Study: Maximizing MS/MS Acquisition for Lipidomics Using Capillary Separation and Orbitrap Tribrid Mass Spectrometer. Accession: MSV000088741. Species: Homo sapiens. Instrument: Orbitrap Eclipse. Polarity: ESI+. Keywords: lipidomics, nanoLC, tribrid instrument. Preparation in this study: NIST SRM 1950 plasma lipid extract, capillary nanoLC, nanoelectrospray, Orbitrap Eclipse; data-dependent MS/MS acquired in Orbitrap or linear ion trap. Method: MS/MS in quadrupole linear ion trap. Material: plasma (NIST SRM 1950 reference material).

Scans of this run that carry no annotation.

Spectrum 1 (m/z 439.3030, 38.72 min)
<pre>
57.0810=10
67.0041=3
71.0090=4
80.9600=3
84.9970=3
94.9960=6
102.0490=13
102.8971=2
108.8950=2
148.9400=2
155.0471=3
225.1340=2
327.0891=96
379.2841=14
383.1520=100
383.8891=2
420.9081=2
</pre>

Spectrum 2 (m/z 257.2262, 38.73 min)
<pre>
54.9191=28
56.9891=100
58.9801=16
69.0340=20
71.0390=26
81.0161=34
89.0701=25
102.9551=17
108.0350=39
109.1121=29
121.0871=23
122.0920=21
131.0630=19
133.0810=33
135.0230=18
141.0850=17
142.0160=23
147.0480=30
159.0621=17
161.0661=22
175.0410=20
183.0600=43
187.0880=17
201.1440=48
211.0740=34
215.0571=30
229.1681=18
239.0401=28
</pre>

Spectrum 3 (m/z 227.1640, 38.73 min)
<pre>
54.9540=100
68.9510=3
72.9831=18
83.0130=46
95.0730=3
100.1240=6
107.0920=4
109.1070=2
111.1030=2
121.0861=2
209.1030=4
</pre>

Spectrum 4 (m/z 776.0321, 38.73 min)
<pre>
315.2820=16
316.2510=8
356.8441=14
385.1091=11
400.0771=9
400.8900=13
425.9610=6
426.8720=49
441.7950=37
468.9211=65
472.7140=14
483.8760=30
484.8540=6
511.0240=100
514.6710=32
515.0440=21
515.8900=19
526.8530=18
537.8700=8
542.0670=6
542.9540=47
553.0440=21
564.9421=13
578.9520=48
584.8630=6
591.9510=20
606.0820=35
716.0330=47
</pre>

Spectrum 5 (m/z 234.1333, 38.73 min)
<pre>
57.0000=10
58.0190=3
68.9871=4
71.0921=7
80.9880=3
83.0820=14
84.9120=5
88.9981=8
99.0090=6
100.9650=6
105.0020=4
111.0730=34
127.1701=4
128.9630=7
135.0180=4
147.1050=5
148.1430=3
155.0110=70
162.9810=4
172.9931=82
177.9660=7
188.0061=5
198.9140=6
201.1211=3
206.1470=12
216.2700=4
217.1750=100
219.0310=3
</pre>

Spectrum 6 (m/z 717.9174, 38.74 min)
<pre>
184.0990=38
384.7170=21
386.7140=98
400.8590=44
401.9880=16
427.8400=17
428.6810=74
442.8890=32
443.7620=51
469.8360=22
470.8140=100
483.7790=17
484.7701=17
485.8550=38
495.9150=21
512.0250=17
512.9141=93
516.7420=42
517.1761=19
523.6320=25
524.0681=16
537.8860=19
544.8580=32
565.9340=37
567.0160=23
580.9490=59
593.8560=29
607.9980=37
</pre>

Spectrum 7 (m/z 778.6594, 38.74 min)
<pre>
81.0580=9
86.1081=9
142.0770=14
147.0411=22
184.0740=30
238.9861=23
242.9980=23
254.9780=29
271.0291=100
387.3331=11
428.8290=9
429.9330=9
479.3680=9
491.3620=29
507.4110=18
513.1100=9
514.1720=13
517.7271=11
521.3080=8
522.4540=9
535.6351=9
595.5071=21
596.2370=11
609.0330=9
654.7170=20
718.8780=21
719.5970=10
743.7350=8
</pre>

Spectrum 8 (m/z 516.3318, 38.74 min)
<pre>
56.9770=5
74.0870=3
81.0320=3
85.1091=10
88.0440=5
102.1060=100
119.0060=30
127.0330=9
135.1090=11
137.0340=3
152.9880=3
297.7370=3
318.0090=4
327.2790=18
335.2361=2
350.2790=2
355.1771=21
403.2020=3
404.1300=4
412.3950=5
412.8870=3
413.7301=7
415.3330=7
451.7470=3
460.1140=3
483.4231=3
495.3340=2
498.5150=2
</pre>

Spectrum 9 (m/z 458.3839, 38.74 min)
<pre>
56.9820=11
68.9930=7
71.0920=6
74.0570=23
81.0450=8
88.1080=11
97.0680=7
102.0500=10
109.1270=32
119.1021=7
127.1620=100
153.0111=12
181.0640=58
185.1950=8
196.1831=10
199.1211=38
203.1270=49
209.1140=6
293.2760=6
308.1500=36
311.0580=9
315.2220=19
357.3280=7
359.0891=7
404.2511=6
405.3781=6
413.0550=7
441.0790=9
</pre>

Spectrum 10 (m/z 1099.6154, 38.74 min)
<pre>
314.7800=7
315.3200=100
316.2480=17
355.1950=10
440.9400=68
441.8611=22
442.2010=17
452.9301=17
472.8180=11
491.0610=43
491.7061=31
492.8350=7
508.9530=12
509.3371=13
509.6890=6
510.0540=21
510.4240=7
591.2391=11
592.7880=10
669.7240=11
675.6100=8
787.6461=21
788.4210=8
811.1280=8
834.6221=11
845.0510=12
851.5380=6
864.8740=8
</pre>

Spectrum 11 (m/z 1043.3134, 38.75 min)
<pre>
355.2380=16
356.6810=44
399.7951=24
401.0230=18
425.7650=10
426.7900=37
469.0660=24
483.6930=21
510.7940=71
511.3841=11
514.9200=15
520.7500=17
522.6080=11
522.9590=11
524.7430=18
525.6580=38
525.9750=56
547.0361=20
549.2520=11
550.9140=11
551.8550=19
552.9100=100
553.4971=16
584.6950=14
584.9990=30
592.7430=14
621.1210=18
698.9391=13
</pre>

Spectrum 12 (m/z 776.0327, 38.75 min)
<pre>
358.6830=63
386.7090=61
401.8750=16
402.7700=25
427.8680=23
428.8200=91
443.7860=35
469.8881=32
470.6521=18
470.9810=76
485.9271=30
497.7110=16
512.8281=100
513.2480=24
516.7601=71
517.9520=16
521.4960=17
523.8470=32
528.7970=20
543.7070=24
544.9091=89
545.4310=20
554.9380=32
566.0020=18
580.9700=90
593.7180=17
607.9930=84
718.0010=91
</pre>

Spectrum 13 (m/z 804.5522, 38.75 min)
<pre>
71.0750=4
86.1000=15
95.0411=4
142.1121=3
146.9500=18
184.0611=20
263.0360=3
313.2730=4
314.3100=15
441.0250=3
489.3461=3
495.1580=6
495.4940=4
507.3030=4
507.6170=3
509.3190=3
522.5980=3
531.3881=4
547.5190=5
551.1970=13
551.6620=2
575.4590=8
599.6530=9
607.4530=23
621.5411=100
663.4641=9
745.6370=40
</pre>

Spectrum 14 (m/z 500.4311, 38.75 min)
<pre>
56.9761=3
58.9361=6
59.9790=2
74.0581=100
117.1140=3
147.1850=2
203.0760=17
285.3340=3
358.7841=4
388.1690=2
444.4450=4
482.0880=6
</pre>

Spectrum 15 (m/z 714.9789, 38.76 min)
<pre>
355.9750=25
382.8350=10
383.7090=100
397.9050=11
398.8910=34
399.8320=18
424.7570=20
425.7770=75
439.7610=8
440.7300=48
466.8820=14
467.4250=9
467.9500=62
482.8701=33
493.7430=12
494.7930=17
509.8701=92
513.7861=47
514.2570=11
514.8870=11
520.8030=8
536.7720=9
541.8730=45
562.9421=26
563.8850=20
577.9271=54
590.9670=25
605.0161=70
</pre>

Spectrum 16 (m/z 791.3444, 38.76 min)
<pre>
68.9290=5
71.0470=4
81.0670=6
83.0301=5
84.9980=4
95.1161=12
97.0011=4
109.1151=9
111.1181=5
123.0390=6
135.1120=7
184.0531=30
209.1710=6
211.1500=4
236.9830=3
265.2530=6
314.2801=4
315.3470=8
493.4930=100
519.4840=57
521.5170=79
522.0630=6
547.5270=32
547.9631=6
549.5280=73
575.5421=15
603.5200=23
775.3491=3
</pre>

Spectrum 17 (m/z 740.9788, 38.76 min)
<pre>
71.0730=7
81.0580=4
83.0120=3
95.0000=6
97.0831=3
109.1080=6
155.0790=9
182.9690=3
183.9420=12
185.0340=4
239.1771=9
409.6600=3
439.4561=18
451.8911=6
467.4580=100
467.9380=14
494.0770=3
495.4910=29
508.7720=4
523.5230=19
535.7740=4
536.1210=4
551.5010=38
552.1900=3
579.5421=5
617.7260=8
618.2100=3
723.2740=3
</pre>

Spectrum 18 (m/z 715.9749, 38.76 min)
<pre>
358.7340=33
385.7710=16
386.7281=72
400.7760=11
401.7390=16
402.6570=19
426.8391=10
427.8140=20
428.7900=79
442.8350=13
469.7271=20
470.8990=75
484.8660=13
485.8760=31
495.9450=13
511.8940=21
512.9100=100
516.8730=46
517.8340=10
523.9320=24
528.8190=10
543.8600=9
544.8821=43
565.8810=27
566.9210=17
580.9321=55
593.8751=17
608.0970=53
</pre>

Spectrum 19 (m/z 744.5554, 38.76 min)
<pre>
86.0950=2
146.9270=4
184.0421=100
185.0480=4
286.2690=23
490.2160=2
499.9110=3
514.0240=2
514.9330=2
518.5820=2
541.9490=3
581.8980=3
605.5170=7
622.3170=3
622.6230=2
623.7881=3
</pre>

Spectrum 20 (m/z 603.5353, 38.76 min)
<pre>
67.0311=7
69.0211=8
70.9560=4
82.9640=6
85.0310=2
90.9841=2
95.0910=20
107.0060=2
109.1240=11
111.1470=2
121.1550=12
123.1530=5
135.0430=5
149.0321=2
153.0381=2
195.0650=2
247.2220=4
265.2660=7
357.7390=5
386.0210=2
401.0500=2
413.0131=2
413.6560=8
428.7390=6
455.8920=4
539.9500=2
585.6110=2
603.5380=100
</pre>

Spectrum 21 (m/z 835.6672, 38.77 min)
<pre>
86.0680=14
147.0120=8
184.0800=100
185.0041=18
583.2881=2
652.6431=79
776.6931=61
777.5790=4
</pre>

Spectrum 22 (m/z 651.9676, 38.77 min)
<pre>
264.1670=13
265.3061=5
355.7500=5
356.1780=4
383.7070=23
384.1600=5
398.9710=4
402.9240=3
415.0771=3
424.7901=8
425.4720=5
425.8240=40
440.3741=3
440.8221=10
441.3110=4
467.4530=3
467.8590=31
482.8060=16
483.1931=12
483.8470=5
509.8451=55
510.3141=4
513.8541=6
524.8780=39
551.9910=100
557.2900=3
584.0090=20
633.7360=7
</pre>

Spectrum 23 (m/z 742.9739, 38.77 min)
<pre>
184.0670=29
383.8190=30
398.7870=13
399.7250=10
411.8720=26
425.7980=10
426.7680=31
453.7900=56
467.7701=17
468.2930=16
468.6850=38
469.3091=26
482.7841=14
494.7391=13
495.8240=48
497.2970=15
509.8480=13
510.7990=68
524.6860=12
525.0750=9
537.6600=36
537.9840=49
542.7391=9
560.8190=10
577.6130=13
578.1700=12
619.9440=100
700.8600=12
</pre>

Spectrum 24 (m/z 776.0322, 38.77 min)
<pre>
239.1901=21
270.9820=45
386.9990=24
387.9020=24
427.9610=19
428.7971=32
430.0080=27
444.7370=39
469.9320=19
470.8571=33
471.7020=49
486.7800=40
512.1780=18
512.9880=22
513.8410=100
516.7570=29
517.8300=45
518.6530=22
528.9501=28
544.9930=28
545.8491=52
555.8990=20
567.7940=23
580.6720=25
581.8500=46
582.2400=19
609.0461=84
718.9850=96
</pre>

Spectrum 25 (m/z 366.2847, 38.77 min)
<pre>
55.0641=16
56.9680=100
58.9160=50
67.0261=17
69.0500=19
80.9841=23
83.0230=40
88.0721=41
95.0731=17
97.0360=21
99.0740=15
101.0230=76
111.0011=24
115.1210=15
117.1191=22
137.1251=17
139.0890=17
142.8700=25
157.0820=20
263.9601=17
284.1870=17
285.0451=16
289.1080=27
303.1631=14
306.2480=31
324.2461=15
331.3790=24
349.3260=35
</pre>

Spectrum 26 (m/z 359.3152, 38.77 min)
<pre>
54.9290=7
56.9530=7
70.9680=7
72.9950=5
81.0340=7
85.1210=5
91.0830=4
94.9970=3
97.0731=4
99.1011=100
100.0900=37
108.9660=5
111.0260=4
149.0881=3
177.0571=4
226.0490=3
269.1620=6
270.1450=15
341.3860=9
</pre>

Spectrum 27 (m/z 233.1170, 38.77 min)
<pre>
42.9390=14
54.8910=11
56.9870=100
58.9200=26
81.0750=16
93.0190=31
94.9500=19
97.1300=16
105.0450=27
107.0120=19
119.0370=16
131.0310=16
133.1430=11
135.0241=19
145.1310=24
146.9871=16
149.0700=36
158.9421=24
160.8740=22
163.0100=28
171.1280=13
173.0260=17
177.0370=69
178.1680=18
187.1330=28
191.0420=38
205.2431=31
215.1521=31
</pre>

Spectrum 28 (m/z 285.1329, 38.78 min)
<pre>
57.0560=58
62.9460=19
69.0241=20
70.9830=35
81.1140=28
84.0171=32
85.0320=24
88.0000=37
95.0910=22
99.0510=60
103.0411=15
109.0100=19
116.9801=19
125.0500=31
142.0660=61
143.0231=48
143.9740=50
145.0540=25
154.9610=18
159.9060=21
160.9340=34
197.1530=21
213.0670=20
243.1830=42
266.8950=26
267.2760=17
268.9370=100
270.8710=39
</pre>

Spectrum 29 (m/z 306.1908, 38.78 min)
<pre>
54.9551=9
57.0361=8
70.9740=5
73.0320=9
82.9480=5
85.1050=9
88.0701=17
99.0370=100
110.9960=5
113.1020=4
113.9790=4
120.9521=5
135.0500=5
147.1680=4
148.0640=4
148.8740=4
163.0510=6
164.1110=4
189.9341=5
218.1390=6
220.1441=8
227.0410=4
228.2680=6
246.2230=5
250.0840=7
263.9670=7
278.2620=6
288.1050=10
</pre>

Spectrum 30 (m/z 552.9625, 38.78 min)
<pre>
221.1300=2
222.2090=3
223.0450=3
225.0180=2
238.9950=3
240.0550=4
241.0550=3
383.7020=5
384.7610=100
399.0461=2
425.9050=3
426.8120=75
468.8160=49
510.9141=23
511.4481=2
</pre>

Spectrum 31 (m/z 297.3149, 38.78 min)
<pre>
55.0031=34
57.0890=29
69.0720=19
71.0660=13
72.9701=33
75.0080=10
81.0560=22
82.9850=18
85.0371=7
93.0031=14
95.0550=12
109.1111=12
111.0520=20
121.1251=11
125.0060=5
133.0461=8
135.0841=5
139.0621=12
199.1031=8
213.0011=7
225.1120=40
225.9391=13
226.9771=100
229.0371=18
250.9581=5
279.2330=8
281.0930=11
282.9200=10
</pre>

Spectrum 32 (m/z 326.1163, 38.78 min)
<pre>
57.0200=23
58.9120=91
62.0361=16
68.9600=7
71.0290=35
83.0230=7
84.9630=19
88.0630=30
89.0310=15
95.1290=12
108.9891=6
111.1401=13
117.1390=9
121.0670=24
122.9311=8
124.9440=9
165.0400=14
168.9421=6
172.0100=6
174.9700=9
183.0901=20
206.9700=6
223.9771=6
241.9760=100
266.1840=8
281.8891=6
286.1471=7
308.1280=13
</pre>

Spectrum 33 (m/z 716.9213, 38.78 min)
<pre>
356.9580=13
357.7120=34
384.7810=34
385.7361=73
399.6710=20
400.8210=45
401.7510=16
426.7310=35
427.8061=81
441.7610=12
442.8781=39
468.8570=27
469.8680=69
483.8100=18
484.5590=13
484.9290=21
510.8520=21
511.9450=100
514.7970=15
515.8340=42
522.9780=14
537.9720=22
543.9440=43
564.9141=29
565.8801=18
580.0161=80
592.8461=39
607.0010=56
</pre>

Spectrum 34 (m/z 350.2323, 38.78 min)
<pre>
56.9390=30
74.0130=20
99.0560=85
104.9610=10
123.0650=14
133.0710=54
143.0620=21
146.9901=20
148.0280=24
151.1500=11
161.0110=25
164.0661=19
171.0771=48
205.7940=17
206.1821=25
209.1890=19
217.1791=9
224.0220=16
230.1460=13
234.1501=18
234.9550=14
251.9960=38
252.3000=9
290.1450=17
293.9810=98
304.3621=11
332.3921=16
350.2360=100
</pre>

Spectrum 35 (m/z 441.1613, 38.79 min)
<pre>
56.9291=8
58.9300=25
95.1340=6
96.9991=5
99.0510=100
99.9160=37
117.1370=13
123.1060=7
158.9040=11
164.9271=7
199.0280=7
216.1931=6
285.2301=8
309.2660=6
315.8831=5
335.2460=11
353.1150=33
355.8760=12
356.8900=5
357.6580=21
358.2161=9
358.6740=5
371.7340=49
382.2630=9
389.1750=6
399.4350=10
399.8590=11
400.2410=11
</pre>

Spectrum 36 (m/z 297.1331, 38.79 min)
<pre>
54.9571=37
56.9481=28
67.0051=5
68.9321=13
71.0360=13
73.0240=28
74.9580=9
79.0131=7
81.0060=26
83.0401=7
85.1101=5
86.9650=5
90.9850=27
93.1230=18
95.1240=8
107.0990=5
109.0960=7
111.0010=7
124.9190=7
135.0930=5
180.8931=5
225.0490=49
226.1220=17
227.0121=100
228.9691=12
279.2050=12
281.0970=13
283.0220=23
</pre>

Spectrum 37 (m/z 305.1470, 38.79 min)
<pre>
56.9720=16
68.9670=15
70.0230=16
80.9791=17
95.0580=25
97.0170=17
104.9951=16
109.1110=21
111.0850=36
121.0810=28
123.0890=30
135.0430=25
143.1100=19
149.0841=36
151.1170=17
159.0521=16
164.0360=100
193.1480=19
203.1160=18
217.2711=15
219.1420=16
241.1370=18
245.0330=26
249.1191=17
259.1920=41
263.2291=15
269.2081=21
287.2710=39
</pre>

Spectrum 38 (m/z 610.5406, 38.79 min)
<pre>
73.0740=9
83.0360=5
123.1240=6
167.1280=6
221.1440=10
239.0660=14
265.0061=6
284.8750=22
285.1870=8
287.1190=4
299.1821=18
311.2290=9
313.0451=8
337.1100=5
339.2800=18
346.3260=8
355.0720=100
368.4460=9
414.9980=16
426.4831=13
441.8520=6
468.9590=7
515.7730=4
532.3041=4
557.5790=5
575.5580=41
576.0170=5
592.4960=5
</pre>

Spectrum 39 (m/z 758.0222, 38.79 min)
<pre>
73.0061=3
86.0541=3
148.9861=4
183.9940=100
221.0000=2
225.0121=3
239.0090=2
281.0250=4
299.0471=23
345.1770=2
355.0691=5
356.6570=4
359.0200=8
384.7491=9
399.7511=3
400.8110=3
415.0700=6
426.7750=6
429.2520=6
468.9290=6
510.9380=5
525.8600=4
552.9270=11
</pre>

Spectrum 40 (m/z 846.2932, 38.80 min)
<pre>
72.9810=8
86.0840=6
90.9220=10
149.1220=20
167.0360=19
184.0031=12
193.1661=6
221.0030=42
224.7910=12
225.1390=41
239.0270=100
286.0660=12
295.1121=27
299.1000=50
312.8160=9
355.1091=12
369.1310=24
385.2000=6
402.0141=11
495.5121=7
547.8420=7
553.5870=14
569.7330=6
575.0710=8
610.6740=6
663.4930=6
784.6300=6
787.8660=7
</pre>

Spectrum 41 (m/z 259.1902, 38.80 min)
<pre>
55.0440=22
56.9270=37
69.0370=21
71.0881=26
81.0851=20
95.0910=19
98.9630=37
101.0881=43
105.0040=25
107.1221=28
111.0570=71
121.0940=53
122.9820=100
129.0130=23
133.1210=43
148.9950=35
156.9021=36
163.0230=24
175.0960=54
177.0801=41
184.9760=21
189.1521=32
198.9801=20
201.0650=19
203.1990=54
215.1610=35
217.0350=46
241.1911=79
</pre>

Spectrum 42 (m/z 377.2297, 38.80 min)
<pre>
56.9090=18
84.0701=17
95.0970=24
102.1350=97
104.9610=49
110.9020=13
128.9950=14
135.0480=28
163.1710=15
164.1390=14
166.9511=11
178.8010=12
179.1410=26
192.9510=11
223.0380=14
264.2130=16
273.0361=19
274.0260=14
285.0640=13
287.0270=11
318.3790=17
332.3640=20
335.2060=23
336.2071=100
342.2961=28
343.2610=20
360.4330=37
361.4060=19
</pre>

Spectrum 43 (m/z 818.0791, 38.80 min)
<pre>
81.0360=12
125.0911=10
127.1680=13
136.9470=10
184.0640=100
185.0750=22
298.9560=26
358.7960=10
399.8300=18
426.8110=17
468.7100=17
480.1431=15
510.9401=28
518.5180=11
523.4110=10
524.1850=9
526.0280=34
537.9451=12
543.2970=12
547.3530=11
552.8540=49
576.5550=10
577.9020=10
585.0140=11
634.2000=11
677.0891=12
758.8591=15
800.4980=9
</pre>

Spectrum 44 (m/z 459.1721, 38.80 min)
<pre>
90.9650=21
119.0520=7
148.9950=37
150.0310=27
158.9910=53
167.0340=54
167.9710=25
168.9731=8
220.9650=27
222.1071=60
225.0630=56
226.0320=43
227.0520=10
227.9511=9
238.9910=35
240.0480=48
282.0840=12
284.7391=8
295.1870=14
296.0270=16
299.0081=31
300.0941=54
314.1431=7
356.0190=7
370.0471=16
382.1830=8
383.3250=100
390.7420=7
</pre>

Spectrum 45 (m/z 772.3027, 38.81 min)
<pre>
83.0251=4
86.1220=5
149.0200=9
167.0330=9
184.0891=100
185.1220=4
221.1511=21
224.9601=25
239.0360=34
268.2300=18
295.0860=11
299.0410=21
352.7870=6
369.2550=12
422.8080=6
464.8870=8
479.6830=5
489.8830=6
490.3101=5
506.9240=5
510.7061=6
511.0080=4
533.7700=5
548.7420=5
574.6660=4
574.9980=7
602.0030=6
711.8970=6
</pre>

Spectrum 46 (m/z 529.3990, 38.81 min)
<pre>
85.1211=3
86.0091=5
102.1180=35
103.1220=5
104.0341=64
184.0981=100
269.1800=2
283.1340=2
452.3240=2
511.2500=11
511.6500=6
512.0620=3
</pre>

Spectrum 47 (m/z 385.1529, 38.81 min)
<pre>
73.0570=14
73.9900=7
74.9510=7
91.0530=31
148.9990=24
151.1550=8
166.9731=22
169.0421=9
221.0870=24
222.2161=9
223.0661=35
225.0891=47
226.0560=31
226.9960=100
228.1141=8
229.0450=12
239.1081=27
239.9400=12
241.0560=29
297.0010=18
298.0790=9
298.8260=11
299.2111=23
301.0161=26
331.2310=9
358.7330=20
359.1220=13
369.1861=7
</pre>

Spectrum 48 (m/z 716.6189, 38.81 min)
<pre>
146.9010=20
357.6920=13
369.4060=38
384.7300=34
385.6680=35
386.0221=16
399.7270=16
400.7170=29
401.7691=18
426.7791=21
427.7810=78
441.9320=14
442.7791=23
468.9470=21
469.8380=69
484.9110=32
511.9641=100
515.7841=43
516.8881=18
522.8290=14
537.8020=14
543.7220=23
544.1421=15
564.8810=18
579.9691=46
592.5180=25
592.9901=24
606.9580=48
</pre>

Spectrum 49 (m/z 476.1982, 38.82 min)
<pre>
88.0860=15
90.9630=7
142.0141=100
149.0131=14
167.1021=7
168.1480=12
202.1070=9
221.1180=13
222.0781=11
223.0480=14
224.0781=13
225.0960=10
226.1001=22
226.9570=18
228.0600=12
238.9491=19
240.1660=19
241.1381=12
242.0631=15
284.0260=9
285.2161=7
297.0601=13
298.1540=18
300.9391=12
301.9761=16
369.8811=7
371.0710=13
372.0460=28
</pre>

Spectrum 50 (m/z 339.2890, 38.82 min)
<pre>
54.9220=28
56.9951=84
66.9460=20
68.9641=98
71.0860=43
81.0800=60
83.0650=83
84.0500=39
85.1030=33
95.0910=65
96.0851=23
97.0940=100
98.0910=29
100.1030=27
106.9950=24
111.1270=50
112.1351=25
121.1030=34
122.9180=20
125.1420=23
135.1240=36
136.1660=30
143.1021=23
149.1660=28
150.1830=26
283.1300=63
304.2420=48
322.3260=51
</pre>

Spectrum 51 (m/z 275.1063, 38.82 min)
<pre>
44.9540=7
69.0650=8
71.0780=7
81.1150=12
83.0210=10
85.0951=11
89.0910=11
94.9891=13
97.0991=7
105.0100=100
111.0300=17
121.0521=22
123.1361=45
133.0640=9
135.0991=16
137.0560=7
145.0890=7
146.9200=8
148.9861=18
160.9890=13
164.9920=18
173.1070=13
175.1221=11
187.0181=8
197.0370=42
201.1740=20
233.2480=10
257.1450=38
</pre>
